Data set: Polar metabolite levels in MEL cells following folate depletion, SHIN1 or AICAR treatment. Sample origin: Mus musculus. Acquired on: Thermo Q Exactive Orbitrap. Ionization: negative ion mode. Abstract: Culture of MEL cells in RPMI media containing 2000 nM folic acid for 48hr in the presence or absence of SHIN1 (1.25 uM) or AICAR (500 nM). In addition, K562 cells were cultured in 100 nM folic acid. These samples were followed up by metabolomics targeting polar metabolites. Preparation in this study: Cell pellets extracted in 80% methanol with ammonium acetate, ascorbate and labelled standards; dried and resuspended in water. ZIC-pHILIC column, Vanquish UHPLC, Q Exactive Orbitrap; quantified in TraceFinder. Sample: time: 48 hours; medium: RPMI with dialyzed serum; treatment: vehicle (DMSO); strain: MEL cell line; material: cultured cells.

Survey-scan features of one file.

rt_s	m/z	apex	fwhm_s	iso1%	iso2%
1062	200.957	2.0e5	42	-	-
1062	306.921	1.6e5	33	-	-
1062	180.958	1.4e5	43	-	-
1062	122.973	7.6e4	9	-	-
1062	332.900	7.1e4	17	-	-
1064	162.952	3.1e5	19	-	-
1064	100.982	1.5e5	13	-	-
1064	346.914	8.0e4	17	-	-
1065	96.977	1.6e5	21	-	-
1065	100.989	1.5e5	19	-	-
1065	311.890	1.1e5	26	-	-
1065	164.955	9.7e4	18	-	-
1065	240.949	7.2e4	13	-	-
1067	373.884	9.4e4	24	-	-
1068	480.852	8.9e5	21	-	-
1068	860.050	4.4e5	18	-	-
1068	387.878	2.9e5	16	-	-
1068	683.776	2.3e5	14	-	-
1068	754.754	1.9e5	9	-	-
1068	409.867	1.9e5	13	-	-
1068	478.857	1.5e5	27	-	-
1068	896.039	1.2e5	14	-	-
1068	296.918	1.1e5	23	-	-
1068	162.946	7.2e4	10	-	-
1069	202.952	8.9e5	23	-	-
1069	163.963	8.2e5	26	-	-
1069	633.796	4.0e5	14	-	-
1069	825.228	3.7e5	16	-	-
1069	277.924	2.9e5	24	-	-
1069	860.383	2.7e5	10	-	-
1069	101.989	2.7e5	39	-	-
1069	188.929	2.5e5	13	-	-
1069	692.784	2.3e5	18	-	-
1069	185.971	2.3e5	30	-	-
1069	803.071	2.0e5	16	-	-
1069	384.875	1.9e5	20	-	-
1069	860.717	1.6e5	10	-	-
1069	586.817	1.6e5	16	-	-
1069	416.899	1.5e5	23	-	-
1069	767.750	1.5e5	14	-	-
1069	303.902	1.5e5	26	-	-
1069	419.866	1.5e5	21	-	-
1069	505.833	1.4e5	14	-	-
1069	162.969	1.4e5	27	-	-
1069	250.920	1.3e5	24	-	-
1069	185.975	1.0e5	9	-	-
1069	984.174	9.9e4	11	-	-
1071	272.921	9.8e5	26	-	-
1071	732.093	7.1e5	11	-	-
1071	950.689	4.5e5	17	27	-
1071	895.371	3.7e5	20	-	-
1071	207.953	3.2e5	28	-	-
1071	754.420	3.0e5	14	-	-
1071	944.023	2.9e5	9	-	-
1071	707.772	1.8e5	14	-	-
1071	142.982	1.7e5	24	-	-
1071	314.918	1.6e5	24	-	-
1071	825.394	1.6e5	18	-	-
1071	439.862	1.4e5	21	-	-
1071	780.743	1.4e5	7	-	-
1071	462.848	1.1e5	17	-	-
1071	103.411	1.1e5	16	-	-
1071	362.890	1.1e5	21	-	-
1071	166.961	1.0e5	21	-	-
1071	165.973	7.4e4	21	-	-
1072	652.790	9.2e5	18	13	70
1072	789.406	7.6e5	14	-	-
1072	686.279	7.3e5	14	64	-
1072	908.708	7.3e5	17	-	-
1072	666.280	7.1e5	17	-	-
1072	335.397	6.8e5	18	-	-
1072	838.060	5.3e5	18	-	-
1072	792.244	5.1e5	9	56	-
1072	983.675	4.6e5	14	-	-
1072	303.909	3.3e5	13	-	-
1072	845.227	2.9e5	13	-	-
1072	878.212	2.8e5	14	-	-
1072	838.394	2.7e5	11	-	-
1072	825.061	2.7e5	16	-	-
1072	204.970	2.5e5	27	-	-
1072	732.761	1.8e5	11	-	-
1072	344.877	1.8e5	16	-	-
1072	386.880	1.7e5	21	-	-
1072	376.906	1.7e5	20	-	-
1072	420.864	1.6e5	20	-	-
1072	343.896	1.5e5	23	-	-
1072	76.199	1.2e5	16	-	-
1072	180.926	1.2e5	24	-	-
1072	73.977	1.1e5	17	-	-
1072	82.086	1.1e5	13	-	-
1072	228.840	1.0e5	16	-	-
1072	188.955	1.0e5	26	-	-
1072	291.895	1.0e5	30	-	-
1072	91.720	9.5e4	23	-	-
1072	817.399	9.4e4	17	-	-
1072	82.973	9.0e4	30	-	-
1072	87.973	6.6e4	10	-	-
1074	897.706	9.1e5	14	19	-
1074	719.264	8.1e5	13	84	-
1074	295.405	7.8e5	17	-	-
1074	802.738	7.6e5	18	-	-
1074	683.441	7.4e5	14	-	-
1074	767.416	6.6e5	16	-	-
1074	970.685	6.3e5	17	13	-
1074	739.260	6.1e5	14	59	-
1074	864.721	5.9e5	17	-	-
1074	758.757	5.8e5	17	-	-
1074	164.964	5.7e5	26	-	-
1074	560.316	5.6e5	16	62	-
1074	354.892	5.0e5	17	-	-
1074	696.772	4.2e5	17	-	-
1074	171.960	3.1e5	27	-	-
1074	208.954	2.7e5	18	-	-
1074	789.740	2.7e5	14	76	-
1074	102.990	2.6e5	36	-	-
1074	719.097	2.4e5	18	-	-
1074	100.001	2.2e5	26	-	-
1074	527.329	2.2e5	14	49	-
1074	843.385	2.0e5	18	-	-
1074	931.193	1.9e5	17	-	-
1074	310.934	1.9e5	21	-	-
1074	813.736	1.9e5	9	-	-
1074	91.639	1.8e5	17	-	-
1074	438.865	1.8e5	20	-	-
1074	866.719	1.8e5	17	-	-
1074	356.884	1.8e5	18	-	-
1074	966.014	1.8e5	14	-	-
1074	79.865	1.6e5	16	-	-
1074	590.815	1.5e5	20	-	-
1074	333.898	1.5e5	17	-	-
1074	79.864	1.4e5	17	-	-
1074	73.978	1.4e5	17	-	-
1074	782.078	1.4e5	9	-	-
1074	979.345	1.3e5	17	-	-
1074	183.984	1.3e5	24	-	-
1074	76.200	1.3e5	16	-	-
1074	286.922	1.1e5	16	-	-
1074	70.312	1.1e5	17	-	-
1074	103.413	1.0e5	17	-	-
1074	85.752	8.9e4	13	-	-
1074	481.855	8.9e4	16	-	-
1074	242.945	8.1e4	23	-	-
1074	87.974	7.5e4	10	-	-
1075	246.942	8.8e5	26	-	-
1075	613.299	8.5e5	16	113	-
1075	754.085	8.5e5	17	-	-
1075	633.295	7.3e5	13	-	-
1075	580.312	6.2e5	14	62	-
1075	772.248	4.4e5	14	120	-
1075	873.380	4.4e5	17	-	-
1075	134.973	3.4e5	28	-	-
1075	82.975	3.4e5	33	-	-
1075	661.450	3.0e5	7	-	-
1075	760.756	2.6e5	14	-	-
1075	898.208	2.6e5	16	64	-
1075	454.351	2.2e5	17	81	-
1075	120.972	2.2e5	67	-	-
1075	648.119	1.9e5	17	-	-
1075	601.802	1.9e5	16	-	-
1075	256.926	1.8e5	14	-	-
1075	91.637	1.8e5	17	-	-
1075	372.893	1.8e5	33	-	-
1075	697.106	1.7e5	14	-	-
1075	156.955	1.5e5	20	-	-
1075	237.932	1.5e5	24	-	-
1075	547.325	1.4e5	17	-	-
1075	768.084	1.2e5	13	-	-
1075	70.313	1.1e5	17	-	-
1075	879.374	1.1e5	7	-	-
1075	82.087	1.1e5	13	-	-
1075	83.725	8.6e4	17	-	-
1075	351.889	8.1e4	24	-	-
1075	919.351	8.0e4	10	-	-
1075	328.879	7.2e4	21	-	-
1075	85.751	7.0e4	16	-	-
1077	666.781	5.0e5	18	-	-
1077	759.410	4.3e5	13	-	-
1077	905.693	4.1e5	11	22	-
1077	378.886	3.1e5	14	-	-
1077	737.417	3.0e5	11	-	-
1077	389.877	2.8e5	17	-	-
1077	315.401	2.5e5	18	-	-
1077	270.942	1.9e5	18	-	-
1077	800.231	1.5e5	13	124	-
1077	833.216	1.3e5	10	113	-
1077	417.861	1.3e5	20	-	-
1077	609.792	1.2e5	14	-	-
1077	182.988	1.2e5	23	-	-
1077	914.025	1.2e5	9	-	-
1077	323.905	1.2e5	18	-	-
1077	773.076	1.0e5	9	-	-
1077	364.872	9.7e4	31	-	-
1077	397.860	9.5e4	26	-	-
1077	715.757	9.4e4	13	-	-
1077	402.884	9.3e4	21	-	-
1077	122.931	7.1e4	27	-	-
1078	746.745	1.0e6	13	26	-
1078	799.728	6.5e5	11	28	-
1078	832.713	6.1e5	13	25	-
1078	794.730	4.2e5	11	-	-
